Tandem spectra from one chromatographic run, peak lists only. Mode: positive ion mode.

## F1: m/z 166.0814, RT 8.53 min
166.0819 / 100 | 124.0754 / 88
125.0570 / 14 | 148.0741 / 8
84.0470 / 6 | 147.0768 / 6
123.0781 / 5 | 125.0929 / 4
120.0676 / 4 | 137.0600 / 3
96.0505 / 3 | 80.9363 / 3
84.0252 / 2 | 125.0090 / 2
103.0451 / 2 | 107.0482 / 2
126.0636 / 2

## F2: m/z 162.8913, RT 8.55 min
119.0739 / 100 | 133.9641 / 95
107.0354 / 68 | 136.0767 / 68
107.0236 / 66 | 120.0432 / 54
151.9641 / 51 | 101.9431 / 49
124.0751 / 49 | 82.0419 / 46
119.9643 / 44 | 103.9410 / 41
132.9537 / 32 | 118.9432 / 29

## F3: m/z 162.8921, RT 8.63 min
148.0710 / 100 | 151.9701 / 85
124.0673 / 68 | 134.9640 / 68
95.0501 / 65 | 123.0503 / 65
106.0428 / 55 | 124.0325 / 53
84.0373 / 43 | 115.9393 / 43
133.9515 / 28

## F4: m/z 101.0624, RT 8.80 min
101.0626 / 100 | 97.9960 / 10

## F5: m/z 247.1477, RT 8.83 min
124.0761 / 100 | 165.0994 / 19
206.1230 / 13 | 125.0872 / 8
222.8537 / 8 | 148.0651 / 7
165.9472 / 7 | 207.1306 / 7
201.1254 / 6 | 189.1042 / 6
136.0960 / 6 | 149.0708 / 5
125.0665 / 5 | 153.9720 / 5
160.9716 / 5 | 202.0433 / 5
126.0492 / 3

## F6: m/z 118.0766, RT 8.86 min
118.0774 / 100 | 94.9382 / 18

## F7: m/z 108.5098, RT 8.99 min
87.9882 / 100 | 88.1139 / 41

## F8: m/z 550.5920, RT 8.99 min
550.5919 / 100 | 298.3267 / 12
299.3277 / 3 | 296.3227 / 2
80.9422 / 1 | 184.8731 / 1
183.1124 / 1 | 299.3557 / 1
190.8914 / 1 | 286.7973 / 1
255.0236 / 1 | 548.5766 / 1
141.1548 / 1 | 146.1001 / 1
300.3447 / 1 | 176.9987 / 1
333.0438 / 1 | 198.8496 / 1
257.0353 / 1 | 547.3593 / 1

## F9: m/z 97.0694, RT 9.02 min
97.0691 / 100 | 87.9956 / 9

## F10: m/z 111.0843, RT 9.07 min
111.0850 / 100 | 97.0035 / 93
106.0077 / 41 | 87.9983 / 23
97.9938 / 7 | 83.0457 / 5
107.0269 / 3

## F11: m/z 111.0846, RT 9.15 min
111.0847 / 100 | 97.0037 / 44
106.0064 / 40 | 88.0016 / 7
109.0137 / 7 | 107.0068 / 6

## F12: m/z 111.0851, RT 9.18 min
111.0842 / 100 | 106.0078 / 22
97.0063 / 12 | 107.0082 / 9
98.0016 / 7

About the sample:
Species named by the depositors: Escherichia coli
Acquired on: maXis 4G
Preparation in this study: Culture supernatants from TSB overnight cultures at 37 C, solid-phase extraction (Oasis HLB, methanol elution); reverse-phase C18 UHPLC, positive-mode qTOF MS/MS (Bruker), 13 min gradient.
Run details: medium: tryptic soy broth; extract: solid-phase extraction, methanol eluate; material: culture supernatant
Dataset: AMG Bloom Attack
